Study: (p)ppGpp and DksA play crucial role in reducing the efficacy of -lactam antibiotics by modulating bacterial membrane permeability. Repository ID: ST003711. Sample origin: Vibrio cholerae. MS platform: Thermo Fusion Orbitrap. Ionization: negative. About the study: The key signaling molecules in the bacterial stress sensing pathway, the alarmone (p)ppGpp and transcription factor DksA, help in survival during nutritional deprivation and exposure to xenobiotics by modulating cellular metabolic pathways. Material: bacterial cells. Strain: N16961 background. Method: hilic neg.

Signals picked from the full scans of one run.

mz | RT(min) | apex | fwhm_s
428.9856 | 2.26 | 1.4e4 | 25
821.6706 | 2.26 | 1.4e4 | 23
607.6597 | 2.26 | 1.4e4 | 7
570.9933 | 2.26 | 1.3e4 | 28
661.9947 | 2.26 | 1.2e4 | 32
606.3288 | 2.26 | 1.2e4 | 25
656.6693 | 2.26 | 1.2e4 | 30
781.0098 | 2.26 | 1.1e4 | 28
544.4916 | 2.26 | 1.0e4 | 23
422.2316 | 2.26 | 8.8e3 | 12
644.3266 | 2.26 | 8.8e3 | 28
218.9026 | 2.26 | 8.4e3 | 12
677.6654 | 2.29 | 3.8e4 | 28
946.5093 | 2.29 | 3.2e4 | 27
874.0079 | 2.29 | 2.8e4 | 30
159.0662 | 2.29 | 2.5e4 | 18
781.6749 | 2.29 | 2.2e4 | 18
839.2548 | 2.29 | 1.6e4 | 25
623.9967 | 2.29 | 1.6e4 | 23
946.2604 | 2.29 | 1.3e4 | 11
749.6677 | 2.29 | 1.1e4 | 30
413.9804 | 2.29 | 1.1e4 | 14
158.0822 | 2.32 | 4.0e4 | 18
129.0192 | 2.32 | 3.2e4 | 16
173.0819 | 2.32 | 2.9e4 | 16
146.0457 | 2.32 | 1.2e4 | 9
102.0195 | 2.35 | 5.1e4 | 20
142.0508 | 2.35 | 4.8e4 | 18
115.0399 | 2.35 | 4.7e4 | 50
88.0038 | 2.35 | 4.6e4 | 16
143.0712 | 2.35 | 4.6e4 | 59
98.0246 | 2.35 | 3.9e4 | 34
73.0293 | 2.35 | 3.7e4 | 23
112.0402 | 2.35 | 3.2e4 | 7
144.0665 | 2.35 | 2.5e4 | 18
112.9991 | 2.35 | 1.8e4 | 18
130.0508 | 2.35 | 1.7e4 | 21
145.0869 | 2.35 | 1.6e4 | 30
143.0348 | 2.35 | 1.3e4 | 30
745.5034 | 2.35 | 1.2e4 | 11
185.0819 | 2.35 | 1.2e4 | 18
171.0774 | 2.35 | 1.0e4 | 27
130.9572 | 2.35 | 9.4e3 | 50
163.0400 | 2.35 | 9.3e3 | 28
714.5085 | 2.35 | 8.8e3 | 57
286.0715 | 2.38 | 4.2e4 | 7
157.0869 | 2.38 | 4.1e4 | 55
295.0519 | 2.38 | 3.8e4 | 11
292.0707 | 2.38 | 3.4e4 | 9
172.0209 | 2.38 | 2.9e4 | 14
262.0393 | 2.38 | 2.3e4 | 9
166.8358 | 2.38 | 1.9e4 | 9
96.9219 | 2.38 | 1.7e4 | 12
131.0712 | 2.38 | 1.7e4 | 27
190.0370 | 2.38 | 1.6e4 | 28
185.1183 | 2.38 | 1.5e4 | 66
171.0662 | 2.38 | 1.5e4 | 18
159.1025 | 2.38 | 1.2e4 | 12
199.1340 | 2.38 | 1.1e4 | 51
336.1699 | 2.38 | 1.1e4 | 5
157.0505 | 2.38 | 9.1e3 | 11
172.0978 | 2.38 | 8.9e3 | 25
161.8422 | 2.38 | 8.3e3 | 11
213.1497 | 2.38 | 7.2e3 | 37
127.0762 | 2.38 | 6.5e3 | 14
147.0297 | 2.38 | 6.4e3 | 30
151.0611 | 2.41 | 5.5e4 | 12
132.9001 | 2.41 | 4.7e4 | 18
408.6268 | 2.41 | 3.9e4 | 27
336.6915 | 2.41 | 3.8e4 | 28
406.6296 | 2.41 | 3.6e4 | 37
186.8285 | 2.41 | 2.8e4 | 12
166.8605 | 2.41 | 2.6e4 | 18
484.5566 | 2.41 | 2.4e4 | 25
168.8575 | 2.41 | 2.4e4 | 16
132.8677 | 2.41 | 2.2e4 | 28
262.7589 | 2.41 | 2.2e4 | 27
556.4919 | 2.41 | 2.0e4 | 27
404.6324 | 2.41 | 1.9e4 | 16
410.6241 | 2.41 | 1.9e4 | 39
240.7933 | 2.41 | 1.8e4 | 53
135.0440 | 2.41 | 1.3e4 | 14
486.5539 | 2.41 | 9.9e3 | 34
201.1133 | 2.41 | 9.3e3 | 11
138.8899 | 2.41 | 8.7e3 | 27
114.9339 | 2.41 | 8.6e3 | 12
338.6888 | 2.41 | 8.3e3 | 23
183.1026 | 2.41 | 8.3e3 | 94
113.0606 | 2.41 | 7.6e3 | 57
247.0396 | 2.41 | 7.3e3 | 11
322.8675 | 2.44 | 4.4e4 | 14
280.0365 | 2.44 | 4.2e4 | 23
137.8917 | 2.44 | 3.2e4 | 25
318.7201 | 2.44 | 3.1e4 | 35
123.0215 | 2.44 | 3.0e4 | 7
242.7903 | 2.44 | 2.4e4 | 27
390.6555 | 2.44 | 1.8e4 | 27
392.6528 | 2.44 | 1.7e4 | 35
136.8928 | 2.44 | 1.5e4 | 20
257.1143 | 2.44 | 1.4e4 | 12
542.5153 | 2.44 | 1.2e4 | 25
434.0044 | 2.44 | 1.1e4 | 27
412.6216 | 2.44 | 7.5e3 | 23
122.0398 | 2.44 | 6.9e3 | 7
164.8360 | 2.47 | 5.5e4 | 23
78.0347 | 2.47 | 4.2e4 | 9
284.8632 | 2.47 | 4.0e4 | 7
282.8661 | 2.47 | 3.7e4 | 7
197.9543 | 2.47 | 3.3e4 | 7
205.9862 | 2.47 | 2.9e4 | 7
179.9834 | 2.47 | 2.3e4 | 7
110.0246 | 2.47 | 2.3e4 | 25
286.8912 | 2.47 | 2.2e4 | 23
377.1203 | 2.47 | 2.0e4 | 16
158.8466 | 2.47 | 1.4e4 | 16
282.0331 | 2.47 | 1.4e4 | 23
240.9241 | 2.47 | 1.4e4 | 7
279.0973 | 2.47 | 1.1e4 | 11
436.0015 | 2.47 | 7.9e3 | 23
628.4276 | 2.47 | 6.6e3 | 16
200.1737 | 2.47 | 6.1e3 | 18
139.9754 | 2.47 | 4.9e3 | 20
127.0399 | 2.50 | 5.5e4 | 11
199.8050 | 2.50 | 3.4e4 | 39
300.1930 | 2.50 | 2.8e4 | 7
155.8655 | 2.50 | 2.5e4 | 12
375.2754 | 2.50 | 2.3e4 | 39
265.1481 | 2.50 | 1.8e4 | 9
244.7876 | 2.50 | 1.3e4 | 35
99.0450 | 2.50 | 1.0e4 | 18
403.3067 | 2.50 | 9.8e3 | 60
394.8029 | 2.50 | 8.6e3 | 16
134.8660 | 2.50 | 7.5e3 | 25
124.0402 | 2.50 | 7.1e3 | 34
192.9586 | 2.50 | 6.4e3 | 28
184.9858 | 2.50 | 5.4e3 | 9
217.0031 | 2.53 | 4.4e4 | 35
316.7230 | 2.53 | 4.0e4 | 37
161.0454 | 2.53 | 3.8e4 | 27
118.9181 | 2.53 | 3.4e4 | 37
314.7259 | 2.53 | 2.5e4 | 27
218.9834 | 2.53 | 1.5e4 | 7
234.9759 | 2.53 | 1.1e4 | 35
201.0255 | 2.53 | 9.2e3 | 34
140.0352 | 2.53 | 8.1e3 | 28
422.1068 | 2.56 | 3.0e4 | 7
221.0667 | 2.56 | 2.8e4 | 23
281.0876 | 2.56 | 2.1e4 | 21
354.9689 | 2.56 | 1.3e4 | 21
134.8647 | 2.56 | 1.2e4 | 39
122.0327 | 2.56 | 7.7e3 | 208
388.6585 | 2.56 | 7.0e3 | 14
530.8419 | 2.56 | 5.7e3 | 11
243.9682 | 2.59 | 4.0e4 | 7
213.8893 | 2.59 | 2.5e4 | 11
217.0120 | 2.59 | 1.8e4 | 7
146.9829 | 2.59 | 1.6e4 | 9
267.0727 | 2.59 | 1.3e4 | 32
278.9838 | 2.59 | 9.4e3 | 21
225.0629 | 2.59 | 8.2e3 | 7
286.0683 | 2.59 | 7.6e3 | 18
171.0277 | 2.59 | 7.4e3 | 14
155.0461 | 2.59 | 6.8e3 | 14
392.8059 | 2.59 | 5.4e3 | 12
544.6654 | 2.59 | 5.3e3 | 16
234.9566 | 2.59 | 4.9e3 | 12
157.8627 | 2.59 | 4.7e3 | 7
356.1213 | 2.62 | 3.8e4 | 11
187.0014 | 2.62 | 2.8e4 | 7
263.0191 | 2.62 | 2.5e4 | 9
103.0399 | 2.62 | 2.1e4 | 12
164.9538 | 2.62 | 2.0e4 | 9
172.9857 | 2.62 | 1.9e4 | 9
215.8864 | 2.62 | 1.7e4 | 11
232.9756 | 2.62 | 1.1e4 | 32
336.9515 | 2.62 | 1.0e4 | 9
201.8021 | 2.62 | 8.9e3 | 35
280.2838 | 2.62 | 6.6e3 | 14
277.8028 | 2.62 | 6.6e3 | 14
432.7589 | 2.62 | 6.1e3 | 12
270.2158 | 2.62 | 5.4e3 | 18
403.9040 | 2.62 | 5.2e3 | 12
92.0252 | 2.65 | 4.6e4 | 25
200.0565 | 2.65 | 2.8e4 | 25
390.9276 | 2.65 | 2.3e4 | 20
233.0084 | 2.65 | 2.3e4 | 20
249.0552 | 2.65 | 2.2e4 | 7
244.0596 | 2.65 | 1.9e4 | 21
112.0154 | 2.65 | 8.1e3 | 12
544.5129 | 2.65 | 6.8e3 | 21
136.0281 | 2.67 | 4.3e4 | 25
325.0792 | 2.67 | 3.9e4 | 9
330.2036 | 2.67 | 3.6e4 | 14
341.0394 | 2.67 | 3.0e4 | 20
379.1010 | 2.67 | 3.0e4 | 18
360.9982 | 2.67 | 2.6e4 | 25
324.9865 | 2.67 | 2.0e4 | 23
171.9468 | 2.67 | 2.0e4 | 18
322.9886 | 2.67 | 2.0e4 | 23
352.9716 | 2.67 | 2.0e4 | 23
192.9899 | 2.67 | 1.7e4 | 21
392.9248 | 2.67 | 1.6e4 | 21
309.0257 | 2.67 | 1.6e4 | 16
417.0570 | 2.67 | 8.6e3 | 12
358.8266 | 2.67 | 8.6e3 | 16
325.0655 | 2.67 | 6.5e3 | 18
197.0568 | 2.67 | 6.4e3 | 7
607.9990 | 2.67 | 6.1e3 | 11
217.0344 | 2.67 | 6.1e3 | 18
311.0498 | 2.67 | 5.5e3 | 9
450.3591 | 2.70 | 5.5e4 | 9
327.0238 | 2.70 | 4.1e4 | 18
316.9950 | 2.70 | 3.6e4 | 20
218.9927 | 2.70 | 3.0e4 | 14
185.0567 | 2.70 | 2.9e4 | 9
318.9921 | 2.70 | 1.6e4 | 20
230.1035 | 2.70 | 1.3e4 | 11
292.9255 | 2.70 | 1.2e4 | 12
405.9010 | 2.70 | 8.0e3 | 14
502.8342 | 2.70 | 7.9e3 | 18
428.9014 | 2.70 | 7.9e3 | 16
398.0277 | 2.70 | 7.7e3 | 25
506.6915 | 2.70 | 6.5e3 | 16
248.9734 | 2.70 | 6.5e3 | 32
466.2576 | 2.70 | 6.3e3 | 14
726.6294 | 2.70 | 5.7e3 | 16
100.0038 | 2.70 | 5.0e3 | 27
215.1402 | 2.73 | 4.1e4 | 9
436.3435 | 2.73 | 2.7e4 | 9
356.8291 | 2.73 | 9.7e3 | 18
219.8455 | 2.73 | 7.2e3 | 18
375.9990 | 2.73 | 7.2e3 | 20
402.1282 | 2.73 | 7.1e3 | 14
132.0123 | 2.73 | 6.3e3 | 7
328.0789 | 2.73 | 6.1e3 | 7
377.9960 | 2.73 | 5.3e3 | 16
305.0605 | 2.73 | 5.0e3 | 21
257.8192 | 2.76 | 5.5e4 | 25
329.0854 | 2.76 | 3.1e4 | 25
259.8164 | 2.76 | 1.8e4 | 23
102.9566 | 2.76 | 1.4e4 | 18
327.1080 | 2.76 | 1.2e4 | 23
322.1541 | 2.76 | 1.1e4 | 11
211.0824 | 2.76 | 7.7e3 | 14
261.8926 | 2.76 | 7.6e3 | 30
616.4478 | 2.76 | 7.5e3 | 23
313.0923 | 2.76 | 7.0e3 | 9
263.8896 | 2.76 | 5.8e3 | 20
141.0555 | 2.76 | 5.8e3 | 30
408.0566 | 2.76 | 5.6e3 | 11
400.9562 | 2.76 | 5.6e3 | 14
267.0868 | 2.76 | 5.4e3 | 14
153.8685 | 2.79 | 3.8e4 | 20
91.0035 | 2.79 | 2.3e4 | 20
309.0954 | 2.79 | 2.2e4 | 25
303.0635 | 2.79 | 1.8e4 | 27
202.9874 | 2.79 | 1.3e4 | 32
265.1197 | 2.79 | 9.0e3 | 7
100.9334 | 2.79 | 7.4e3 | 18
118.9693 | 2.79 | 5.6e3 | 18
541.1902 | 2.82 | 5.1e4 | 7
358.0548 | 2.82 | 5.0e4 | 9
495.8911 | 2.82 | 4.0e4 | 9
436.9319 | 2.82 | 3.1e4 | 7
434.9350 | 2.82 | 2.9e4 | 9
499.8856 | 2.82 | 1.8e4 | 7
555.8469 | 2.82 | 1.7e4 | 9
647.7509 | 2.82 | 1.6e4 | 7
385.9998 | 2.82 | 1.5e4 | 7
479.9171 | 2.82 | 1.3e4 | 9
356.0174 | 2.82 | 1.0e4 | 7
497.8884 | 2.85 | 4.9e4 | 9
384.2677 | 2.85 | 4.1e4 | 9
332.0520 | 2.85 | 3.6e4 | 9
571.8208 | 2.85 | 3.1e4 | 9
316.1879 | 2.85 | 2.9e4 | 12
384.0026 | 2.85 | 2.6e4 | 9
405.9846 | 2.85 | 2.0e4 | 9
425.9532 | 2.85 | 1.9e4 | 7
569.8238 | 2.85 | 1.8e4 | 9
391.2967 | 2.85 | 1.7e4 | 9
375.0448 | 2.85 | 1.7e4 | 7
481.9142 | 2.85 | 1.7e4 | 7
645.7535 | 2.85 | 1.7e4 | 9
407.9817 | 2.85 | 1.5e4 | 7
643.7563 | 2.85 | 1.1e4 | 7
719.6860 | 2.85 | 8.6e3 | 7
440.2421 | 2.85 | 8.3e3 | 14
325.0113 | 2.85 | 6.2e3 | 11
405.3124 | 2.88 | 3.7e4 | 11
195.0510 | 2.88 | 3.7e4 | 20
374.2388 | 2.88 | 3.4e4 | 9
376.2359 | 2.88 | 1.8e4 | 9
225.0980 | 2.88 | 1.7e4 | 25
386.2646 | 2.88 | 1.3e4 | 7
326.2087 | 2.88 | 1.1e4 | 14
634.4192 | 2.88 | 9.5e3 | 11
201.1133 | 2.88 | 8.6e3 | 18
300.8694 | 2.88 | 7.7e3 | 12
245.0781 | 2.88 | 7.6e3 | 18
388.6582 | 2.88 | 6.8e3 | 11
164.0576 | 2.88 | 6.2e3 | 16
282.8087 | 2.88 | 5.3e3 | 9
71.0136 | 2.91 | 3.7e4 | 23
480.5621 | 2.91 | 3.3e4 | 7
162.0420 | 2.91 | 2.6e4 | 23
287.0553 | 2.91 | 2.3e4 | 9
284.0544 | 2.91 | 2.2e4 | 7
103.0035 | 2.91 | 2.0e4 | 34
466.5852 | 2.91 | 1.8e4 | 11
390.2036 | 2.91 | 1.8e4 | 9
281.0547 | 2.91 | 1.8e4 | 11
464.5878 | 2.91 | 1.6e4 | 50
540.5179 | 2.91 | 1.5e4 | 7
560.4864 | 2.91 | 1.3e4 | 11
704.3574 | 2.91 | 1.2e4 | 14
706.3545 | 2.91 | 1.2e4 | 12
614.4506 | 2.91 | 1.2e4 | 14
632.4221 | 2.91 | 1.1e4 | 34
394.6501 | 2.91 | 1.1e4 | 34
468.5826 | 2.91 | 1.1e4 | 34
227.0329 | 2.91 | 1.0e4 | 50
688.3835 | 2.91 | 9.8e3 | 34
690.3807 | 2.91 | 9.5e3 | 34
524.1013 | 2.91 | 9.3e3 | 7
133.0141 | 2.91 | 7.9e3 | 25
266.7962 | 2.91 | 7.3e3 | 12
283.7862 | 2.91 | 6.6e3 | 30
290.8405 | 2.91 | 6.6e3 | 20
336.1585 | 2.94 | 4.0e4 | 7
99.0086 | 2.94 | 3.8e4 | 9
88.0402 | 2.94 | 3.1e4 | 7
387.2251 | 2.94 | 2.8e4 | 7
338.1491 | 2.94 | 1.5e4 | 7
161.0091 | 2.94 | 1.1e4 | 43
357.2145 | 2.97 | 4.2e4 | 14
188.0928 | 2.97 | 3.3e4 | 7
332.1829 | 2.97 | 3.2e4 | 5
161.0454 | 2.97 | 3.1e4 | 9
197.0092 | 2.97 | 2.9e4 | 9
144.0301 | 2.97 | 1.5e4 | 9
247.0396 | 2.97 | 8.8e3 | 16
108.0214 | 2.97 | 7.0e3 | 87
435.2696 | 2.97 | 6.7e3 | 71
250.9732 | 3.00 | 5.2e4 | 14
327.0948 | 3.00 | 4.9e4 | 7
129.0192 | 3.00 | 4.9e4 | 12
272.1618 | 3.00 | 4.6e4 | 9
165.0226 | 3.00 | 4.1e4 | 7
329.1832 | 3.00 | 3.7e4 | 7
261.1246 | 3.00 | 3.5e4 | 7
485.2730 | 3.00 | 3.5e4 | 7
359.1938 | 3.00 | 3.4e4 | 7
132.0301 | 3.00 | 3.3e4 | 7
74.0246 | 3.00 | 3.0e4 | 12
324.1333 | 3.00 | 2.7e4 | 7
154.9655 | 3.00 | 2.6e4 | 5
189.0404 | 3.00 | 2.6e4 | 11
199.0378 | 3.00 | 2.5e4 | 12
444.2466 | 3.00 | 2.5e4 | 7
345.1782 | 3.00 | 2.5e4 | 7
315.1677 | 3.00 | 2.5e4 | 7
355.0885 | 3.00 | 2.5e4 | 9
292.1305 | 3.00 | 2.2e4 | 11
328.1881 | 3.00 | 2.1e4 | 7
85.0293 | 3.00 | 1.9e4 | 16
458.2624 | 3.00 | 1.7e4 | 5
414.2361 | 3.00 | 1.4e4 | 7
156.0665 | 3.00 | 1.3e4 | 9
192.0513 | 3.00 | 1.3e4 | 18
143.0349 | 3.00 | 1.1e4 | 9
173.0455 | 3.00 | 1.1e4 | 9
275.0178 | 3.00 | 9.4e3 | 14
398.8384 | 3.00 | 9.1e3 | 14
99.0450 | 3.00 | 9.0e3 | 16
474.7681 | 3.00 | 5.7e3 | 11
227.1402 | 3.03 | 5.4e4 | 12
392.1829 | 3.03 | 4.8e4 | 9
298.1774 | 3.03 | 3.2e4 | 7
304.1516 | 3.03 | 3.2e4 | 9
232.0828 | 3.03 | 2.9e4 | 16
171.0661 | 3.03 | 2.8e4 | 11
151.0260 | 3.03 | 2.6e4 | 11
294.1229 | 3.03 | 1.9e4 | 9
192.0336 | 3.03 | 1.8e4 | 7
163.0611 | 3.03 | 1.8e4 | 20
157.0141 | 3.03 | 1.7e4 | 7
252.9703 | 3.03 | 1.7e4 | 12
314.1725 | 3.03 | 1.5e4 | 7
159.0298 | 3.03 | 1.5e4 | 11
199.9693 | 3.03 | 1.4e4 | 9
406.1987 | 3.03 | 1.3e4 | 7
259.0396 | 3.03 | 1.2e4 | 7
96.0089 | 3.03 | 9.5e3 | 105
127.0763 | 3.03 | 9.1e3 | 62
457.2670 | 3.03 | 8.6e3 | 9
207.0510 | 3.03 | 8.1e3 | 7
111.0086 | 3.03 | 7.7e3 | 34
285.2712 | 3.03 | 6.1e3 | 94
358.1986 | 3.06 | 3.8e4 | 9
